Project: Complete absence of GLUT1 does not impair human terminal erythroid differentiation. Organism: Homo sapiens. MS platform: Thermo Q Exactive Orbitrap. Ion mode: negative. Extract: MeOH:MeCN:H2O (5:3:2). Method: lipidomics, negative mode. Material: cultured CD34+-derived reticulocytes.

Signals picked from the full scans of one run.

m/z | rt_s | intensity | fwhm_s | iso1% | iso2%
223.9843 | 275 | 1.4e4 | 5 | - | -
211.1699 | 275 | 1.3e4 | 6 | - | -
288.9951 | 275 | 7.2e4 | 70 | - | -
145.8641 | 275 | 3.1e4 | 3 | - | -
299.1139 | 275 | 2.3e4 | 31 | - | -
478.2166 | 275 | 1.8e4 | 18 | - | -
471.2604 | 275 | 1.7e4 | 10 | - | -
391.2863 | 276 | 3.9e4 | 74 | - | -
200.8583 | 276 | 1.8e4 | 5 | - | -
330.2920 | 276 | 1.5e4 | 5 | - | -
359.1716 | 277 | 3.6e4 | 74 | - | -
399.2026 | 277 | 1.6e4 | 6 | - | -
141.0910 | 277 | 1.6e4 | 2 | - | -
383.3170 | 277 | 1.3e4 | 4 | - | -
313.1298 | 277 | 2.3e4 | 49 | - | -
241.0563 | 277 | 1.8e4 | 9 | - | -
131.0701 | 277 | 1.5e4 | 8 | - | -
285.2074 | 278 | 3.1e4 | 68 | - | -
719.3445 | 278 | 2.5e4 | 70 | - | -
266.1517 | 278 | 2.0e4 | 13 | - | -
213.9634 | 278 | 1.6e4 | 9 | - | -
297.1709 | 278 | 1.5e4 | 4 | - | -
287.1865 | 278 | 1.3e4 | 3 | - | -
207.0695 | 278 | 1.3e4 | 4 | - | -
168.0657 | 278 | 1.3e4 | 4 | - | -
327.2178 | 278 | 2.0e4 | 20 | - | -
347.1714 | 278 | 1.5e4 | 7 | - | -
495.2163 | 278 | 1.4e4 | 7 | - | -
447.1346 | 278 | 3.6e4 | 69 | - | -
145.8642 | 278 | 3.4e4 | 4 | - | -
331.1403 | 278 | 3.2e4 | 65 | - | -
371.1716 | 278 | 2.6e4 | 65 | - | -
695.2995 | 278 | 1.9e4 | 8 | - | -
398.1158 | 278 | 1.8e4 | 7 | - | -
317.1970 | 278 | 1.7e4 | 8 | - | -
375.2938 | 278 | 1.6e4 | 5 | - | -
325.1661 | 278 | 1.3e4 | 5 | - | -
431.2291 | 279 | 2.7e4 | 67 | - | -
397.2243 | 279 | 1.5e4 | 3 | - | -
227.9896 | 279 | 1.3e4 | 3 | - | -
438.1772 | 279 | 5.2e4 | 69 | - | -
255.1241 | 279 | 3.1e4 | 72 | - | -
415.2342 | 279 | 2.5e4 | 64 | - | -
320.9973 | 279 | 2.2e4 | 31 | - | -
313.2023 | 279 | 1.4e4 | 3 | - | -
167.0817 | 279 | 1.3e4 | 5 | - | -
308.0069 | 280 | 2.3e4 | 54 | - | -
431.1930 | 280 | 1.8e4 | 12 | - | -
383.2808 | 280 | 1.7e4 | 28 | - | -
223.1449 | 280 | 1.4e4 | 5 | - | -
137.0266 | 280 | 4.5e4 | 71 | - | -
145.8642 | 280 | 3.0e4 | 3 | - | -
245.1394 | 280 | 2.4e4 | 75 | - | -
271.1917 | 280 | 2.3e4 | 68 | - | -
347.0353 | 280 | 1.7e4 | 3 | - | -
383.3168 | 280 | 1.4e4 | 3 | - | -
381.3740 | 280 | 1.4e4 | 3 | - | -
269.1397 | 280 | 2.2e4 | 48 | - | -
197.0814 | 280 | 2.0e4 | 65 | - | -
135.8937 | 280 | 1.8e4 | 10 | - | -
413.2185 | 280 | 1.7e4 | 21 | - | -
311.2231 | 280 | 1.6e4 | 6 | - | -
341.2699 | 280 | 1.6e4 | 3 | - | -
1160.1681 | 280 | 1.4e4 | 5 | - | -
158.0813 | 280 | 1.4e4 | 4 | - | -
329.1972 | 280 | 1.3e4 | 2 | - | -
313.2387 | 281 | 2.7e4 | 74 | - | -
217.1078 | 282 | 2.9e4 | 82 | - | -
375.1665 | 282 | 1.8e4 | 31 | - | -
445.2088 | 282 | 1.7e4 | 3 | - | -
287.1866 | 282 | 1.3e4 | 4 | - | -
257.9473 | 282 | 4.0e4 | 38 | - | -
280.0243 | 282 | 3.1e4 | 70 | - | -
221.9709 | 282 | 2.7e4 | 69 | - | -
285.1709 | 282 | 2.0e4 | 26 | - | -
297.1710 | 282 | 1.3e4 | 3 | - | -
329.1246 | 282 | 1.3e4 | 3 | - | -
242.9664 | 283 | 1.3e5 | 47 | 17 | 70
143.8675 | 283 | 7.6e4 | 72 | - | -
157.9073 | 283 | 3.8e4 | 50 | - | -
247.8200 | 283 | 1.9e4 | 3 | - | -
249.8168 | 283 | 1.9e4 | 9 | - | -
181.9521 | 283 | 1.6e4 | 3 | - | -
211.9289 | 283 | 1.4e5 | 79 | - | -
193.8535 | 283 | 9.5e4 | 71 | - | -
220.8727 | 283 | 7.0e4 | 75 | - | -
195.9326 | 283 | 6.8e4 | 5 | - | -
213.9259 | 283 | 4.8e4 | 77 | - | -
155.9102 | 283 | 4.8e4 | 57 | - | -
222.9517 | 283 | 4.4e4 | 24 | - | -
145.8645 | 283 | 4.0e4 | 3 | - | -
218.9218 | 283 | 3.9e4 | 38 | - | -
188.8830 | 283 | 3.1e4 | 9 | - | -
190.9854 | 283 | 2.9e4 | 8 | - | -
377.0859 | 283 | 2.8e4 | 3 | - | -
194.8771 | 283 | 2.1e4 | 8 | - | -
220.9203 | 283 | 1.8e4 | 13 | - | -
175.9617 | 283 | 1.4e4 | 4 | - | -
190.8586 | 284 | 1.5e5 | 75 | - | -
219.9773 | 284 | 1.4e5 | 4 | - | -
174.8280 | 284 | 1.1e5 | 4 | - | -
192.8558 | 284 | 9.3e4 | 75 | - | -
176.9802 | 284 | 7.8e4 | 4 | - | -
194.9551 | 284 | 5.8e4 | 4 | - | -
146.8624 | 284 | 5.3e4 | 76 | - | -
186.8862 | 284 | 5.1e4 | 12 | - | -
203.9996 | 284 | 5.0e4 | 5 | - | -
213.9055 | 284 | 4.8e4 | 31 | - | -
231.9434 | 284 | 4.7e4 | 6 | - | -
220.9956 | 284 | 4.2e4 | 4 | - | -
176.8254 | 284 | 4.1e4 | 3 | - | -
434.2187 | 284 | 4.1e4 | 12 | - | -
178.9776 | 284 | 3.8e4 | 3 | - | -
179.9548 | 284 | 3.4e4 | 4 | - | -
240.9247 | 284 | 3.1e4 | 39 | - | -
132.8667 | 284 | 3.0e4 | 3 | - | -
249.8920 | 284 | 2.7e4 | 34 | - | -
179.9020 | 284 | 2.6e4 | 4 | - | -
197.9296 | 284 | 2.3e4 | 4 | - | -
169.8334 | 284 | 2.3e4 | 3 | - | -
215.9015 | 284 | 2.1e4 | 33 | - | -
152.9356 | 284 | 2.0e4 | 3 | - | -
127.8724 | 284 | 1.8e4 | 3 | - | -
134.8639 | 284 | 1.7e4 | 3 | - | -
212.9270 | 284 | 9.1e4 | 36 | - | -
238.9688 | 284 | 8.2e4 | 6 | - | -
197.8517 | 284 | 7.8e4 | 4 | - | -
236.9919 | 284 | 7.3e4 | 4 | - | -
144.8653 | 284 | 7.2e4 | 76 | - | -
195.8547 | 284 | 6.9e4 | 3 | - | -
237.9502 | 284 | 6.2e4 | 32 | - | -
244.8968 | 284 | 6.0e4 | 3 | - | -
217.8778 | 284 | 5.8e4 | 6 | - | -
204.9241 | 284 | 5.1e4 | 4 | - | -
199.8492 | 284 | 4.1e4 | 4 | - | -
177.9049 | 284 | 3.4e4 | 3 | - | -
171.8844 | 284 | 3.2e4 | 6 | - | -
214.9237 | 284 | 2.8e4 | 47 | - | -
202.9870 | 284 | 2.6e4 | 3 | - | -
295.8201 | 284 | 2.5e4 | 2 | - | -
239.9456 | 284 | 2.4e4 | 33 | - | -
211.9190 | 284 | 2.3e4 | 4 | - | -
322.8390 | 284 | 2.3e4 | 2 | - | -
219.8752 | 284 | 1.9e4 | 5 | - | -
206.9213 | 284 | 1.9e4 | 2 | - | -
392.9654 | 284 | 1.8e4 | 2 | - | -
262.8834 | 284 | 1.7e4 | 2 | - | -
157.0348 | 284 | 1.6e4 | 2 | - | -
299.0065 | 285 | 1.3e5 | 3 | - | -
283.0289 | 285 | 8.6e4 | 3 | - | -
317.9765 | 285 | 7.2e4 | 3 | - | -
159.9779 | 285 | 5.4e4 | 12 | - | -
341.1092 | 285 | 5.1e4 | 5 | - | -
160.9729 | 285 | 5.1e4 | 12 | - | -
381.0097 | 285 | 5.0e4 | 3 | - | -
271.9409 | 285 | 4.3e4 | 4 | - | -
365.0319 | 285 | 3.4e4 | 2 | - | -
182.9207 | 285 | 2.6e4 | 4 | - | -
319.9536 | 285 | 2.6e4 | 2 | - | -
337.2367 | 285 | 2.4e4 | 24 | - | -
160.9784 | 285 | 2.0e4 | 9 | - | -
292.9348 | 285 | 1.9e4 | 2 | - | -
356.9650 | 285 | 1.7e4 | 2 | - | -
270.9429 | 285 | 1.5e4 | 2 | - | -
285.0265 | 285 | 1.3e4 | 2 | - | -
387.0266 | 285 | 1.5e5 | 3 | - | -
316.9791 | 285 | 1.1e5 | 3 | - | -
398.9822 | 285 | 8.2e4 | 3 | - | -
168.0018 | 285 | 5.3e4 | 4 | - | -
362.9822 | 285 | 4.9e4 | 3 | - | -
280.9787 | 285 | 4.7e4 | 2 | - | -
469.0295 | 285 | 4.6e4 | 4 | - | -
318.9741 | 285 | 4.6e4 | 3 | - | -
185.9105 | 285 | 4.0e4 | 10 | - | -
480.9854 | 285 | 3.9e4 | 3 | - | -
225.9943 | 285 | 3.6e4 | 3 | - | -
399.9795 | 285 | 3.0e4 | 3 | - | -
198.9750 | 285 | 2.8e4 | 2 | - | -
400.9773 | 285 | 2.8e4 | 3 | - | -
307.9980 | 285 | 2.6e4 | 2 | - | -
320.9717 | 285 | 2.4e4 | 2 | - | -
481.9834 | 285 | 2.1e4 | 2 | - | -
365.9566 | 285 | 2.0e4 | 2 | - | -
444.9855 | 285 | 2.0e4 | 2 | - | -
148.9692 | 285 | 1.4e4 | 3 | - | -
174.0012 | 285 | 1.3e4 | 5 | - | -
456.9421 | 285 | 1.3e4 | 2 | - | -
282.9485 | 285 | 7.1e4 | 2 | - | -
181.9370 | 285 | 5.6e4 | 2 | - | -
305.0598 | 285 | 3.8e4 | 2 | - | -
390.0012 | 285 | 3.5e4 | 2 | - | -
345.0158 | 285 | 3.2e4 | 5 | - | -
288.8979 | 285 | 3.1e4 | 2 | - | -
154.9464 | 285 | 2.9e4 | 3 | - | -
144.0268 | 285 | 2.7e4 | 2 | - | -
181.0088 | 285 | 2.4e4 | 5 | - | -
240.9784 | 285 | 2.3e4 | 2 | - | -
263.0128 | 285 | 2.3e4 | 2 | - | -
285.9229 | 285 | 2.1e4 | 3 | - | -
460.2448 | 285 | 2.1e4 | 6 | - | -
